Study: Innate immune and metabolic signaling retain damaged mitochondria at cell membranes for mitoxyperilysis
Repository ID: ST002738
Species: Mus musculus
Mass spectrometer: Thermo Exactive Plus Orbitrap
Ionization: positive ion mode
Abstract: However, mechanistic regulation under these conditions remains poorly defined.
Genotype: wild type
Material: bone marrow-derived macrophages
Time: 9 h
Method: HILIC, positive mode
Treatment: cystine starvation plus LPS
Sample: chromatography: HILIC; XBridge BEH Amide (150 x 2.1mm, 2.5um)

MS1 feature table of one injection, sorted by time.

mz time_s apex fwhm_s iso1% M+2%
82.9447 1214 2.3e5 79 - -
590.9923 1214 2.0e5 23 - -
168.9634 1217 1.2e6 48 - -
344.1159 1217 3.7e5 14 - -
146.9815 1217 3.2e5 23 - -
508.9898 1217 3.0e5 21 - -
782.0357 1217 2.6e5 23 - -
547.5086 1217 2.5e5 30 - -
240.1313 1217 2.3e5 12 - -
426.1186 1217 2.2e5 9 - -
140.0017 1217 2.1e5 25 - -
670.5114 1217 2.0e5 16 - -
262.9805 1219 6.9e5 21 - -
344.9833 1219 6.3e5 21 - -
288.0571 1221 4.5e5 46 - -
494.5260 1221 4.4e5 51 - -
426.9862 1221 3.1e5 18 - -
618.1298 1221 2.6e5 16 - -
263.0125 1221 2.0e5 25 - -
165.1392 1221 1.9e5 55 - -
372.1216 1224 6.0e5 14 - -
454.1249 1224 4.9e5 16 - -
104.9639 1224 4.1e5 48 - -
536.1285 1224 2.1e5 16 - -
245.9566 1224 1.9e5 25 - -
246.1554 1226 1.4e6 16 15 -
290.1190 1226 8.5e5 16 - -
268.1374 1226 7.4e5 16 - -
271.2623 1226 5.5e5 9 - -
364.0457 1226 3.4e5 21 - -
572.6752 1226 3.2e5 16 124 -
493.0067 1226 2.2e5 113 - -
432.0346 1226 1.9e5 35 - -
298.1361 1228 4.7e5 19 - -
858.5077 1228 3.4e5 9 - -
511.6857 1228 2.5e5 7 - -
271.2044 1228 2.2e5 55 - -
658.3388 1230 8.4e5 9 88 -
120.1017 1230 6.5e5 51 - -
276.1547 1230 3.2e5 25 - -
142.9479 1233 1.8e6 63 - -
289.1611 1233 2.8e5 9 - -
424.1032 1233 2.7e5 16 - -
320.1180 1233 2.5e5 14 - -
567.9464 1233 2.4e5 67 - -
157.0129 1233 1.9e5 30 - -
268.0292 1233 1.8e5 51 - -
105.0207 1235 3.7e5 21 - -
588.5090 1237 2.4e5 30 - -
275.1700 1237 2.3e5 9 - -
319.1340 1237 2.2e5 14 - -
144.9846 1240 1.4e6 44 - -
708.2522 1240 5.0e5 14 - -
360.1105 1240 2.9e5 12 - -
234.1441 1240 2.8e5 12 - -
401.1370 1240 2.8e5 9 - -
297.1521 1240 1.9e5 9 - -
140.0680 1242 1.7e6 74 - -
240.1312 1242 1.6e6 16 8 -
62.9818 1242 1.1e6 37 - -
104.9636 1242 3.9e5 28 - -
293.9986 1242 2.3e5 72 - -
262.1129 1244 2.2e6 16 - -
218.1494 1244 2.2e6 14 10 -
426.1186 1244 1.8e6 16 11 -
344.1156 1244 1.7e6 16 11 -
672.1270 1244 7.7e5 16 26 -
251.0315 1244 5.9e5 190 - -
164.9951 1244 3.9e5 83 - -
754.1281 1244 3.2e5 12 - -
294.9628 1244 3.2e5 53 - -
836.1309 1244 2.6e5 12 - -
590.1246 1247 9.9e5 16 18 -
508.1219 1247 8.1e5 16 14 -
411.9696 1247 2.0e5 16 - -
867.4788 1249 2.5e5 12 - -
731.9513 1249 2.2e5 30 - -
580.4703 1249 2.1e5 44 - -
485.9856 1251 5.3e5 55 - -
268.9526 1251 2.5e5 35 - -
691.4925 1254 5.1e5 35 - -
376.9658 1254 2.2e5 35 - -
644.9307 1256 5.0e5 51 - -
773.4949 1256 3.5e5 32 - -
261.1551 1256 2.3e5 9 - -
855.4973 1256 2.2e5 37 - -
129.9566 1258 3.3e5 51 - -
268.9489 1258 3.1e5 21 - -
104.9804 1258 1.9e5 32 - -
814.4971 1260 3.0e5 44 - -
62.9818 1263 1.1e6 14 - -
269.0445 1263 2.5e5 39 - -
458.9691 1263 2.1e5 39 - -
785.4751 1263 1.9e5 23 - -
703.4733 1263 1.8e5 25 - -
661.9711 1265 5.0e5 39 - -
104.9639 1265 3.9e5 23 - -
524.9524 1265 2.0e5 18 - -
271.9720 1265 2.0e5 51 - -
773.9962 1265 1.9e5 14 - -
